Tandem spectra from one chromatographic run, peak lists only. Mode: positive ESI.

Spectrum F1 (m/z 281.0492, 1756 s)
large (>40%): 281.050
medium (10-40%): 265.018
small (<10%): 251.001 266.997

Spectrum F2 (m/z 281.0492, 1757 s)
large (>40%): 263.179
medium (10-40%): 221.182 245.203 263.924
small (<10%): 105.052 111.124 121.091 147.070 151.113 153.133 169.205 179.156 183.131 189.159 197.195 206.042 207.184 222.084 223.064 225.166 235.230 239.108

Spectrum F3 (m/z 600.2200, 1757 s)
large (>40%): 523.142
medium (10-40%): 373.122 374.080 375.097 522.179
small (<10%): 372.204 507.220 582.705

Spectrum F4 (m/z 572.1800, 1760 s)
large (>40%): 523.196
medium (10-40%): 374.086 375.023 509.420 554.435 555.469
small (<10%): 225.104 372.135 373.042 387.344 400.256 440.324 447.073 491.169 512.349 519.820 521.721 527.388 528.744 544.582 553.708 563.653

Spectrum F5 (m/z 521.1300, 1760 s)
large (>40%): 348.360 366.371
medium (10-40%): 149.043 184.072 281.050 282.047 283.046 299.061 301.057 349.364 367.375 502.364
small (<10%): 91.016 116.095 151.041 264.268 300.061 344.974 346.972 417.034 433.224 512.525

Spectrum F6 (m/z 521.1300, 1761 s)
large (>40%): 505.119
medium (10-40%): 281.061 282.097 283.075 502.442 503.426
small (<10%): 366.415

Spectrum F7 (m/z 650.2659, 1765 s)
large (>40%): 605.390 632.633
medium (10-40%): 184.078 239.225 299.185 450.516 465.359 509.372 519.123 552.642 576.190 587.431 590.441 591.529 592.596 594.194 614.638 615.445 618.581 631.785 633.591
small (<10%): 392.447

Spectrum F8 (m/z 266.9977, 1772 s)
large (>40%): 249.145
medium (10-40%): 169.140 211.080 221.151 231.200
small (<10%): 123.007 149.095 151.097 155.031 161.180 165.098 191.090 194.176 197.049 203.117 207.077 209.044 225.138 239.230 249.946

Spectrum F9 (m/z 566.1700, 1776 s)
large (>40%): 521.129 548.450
medium (10-40%): 184.045 371.182 372.163 503.388 547.562
small (<10%): 223.173 281.005 297.105 299.119 392.342 425.325 451.198 485.362 505.326 506.444 549.393

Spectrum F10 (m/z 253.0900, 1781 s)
large (>40%): 195.047 210.998 235.147
medium (10-40%): 192.989 207.203 217.158
small (<10%): 137.161 165.121 169.054 175.175 177.121 197.083 209.175 225.144 236.097

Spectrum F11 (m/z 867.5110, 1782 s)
large (>40%): 385.263 482.242 483.314 506.361 682.744 849.612
medium (10-40%): 481.364 505.276 507.395 695.601 782.586 808.674
small (<10%): 293.186 386.254 488.298 585.304 660.698 681.591 809.525 824.581 835.688 850.793

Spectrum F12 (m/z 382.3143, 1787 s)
large (>40%): 103.019 175.038
medium (10-40%): 337.212 364.283 365.232
small (<10%): 319.218 322.219 323.346 346.375 347.294

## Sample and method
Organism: Mus musculus
Mass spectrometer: LTQ Orbitrap Velos
Study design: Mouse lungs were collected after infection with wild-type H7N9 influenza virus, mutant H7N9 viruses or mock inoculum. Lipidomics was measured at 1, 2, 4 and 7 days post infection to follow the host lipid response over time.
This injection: time: 7 days; method: lipidomics LC-MS/MS positive mode, LTQ Orbitrap Velos; material: lung
Dataset: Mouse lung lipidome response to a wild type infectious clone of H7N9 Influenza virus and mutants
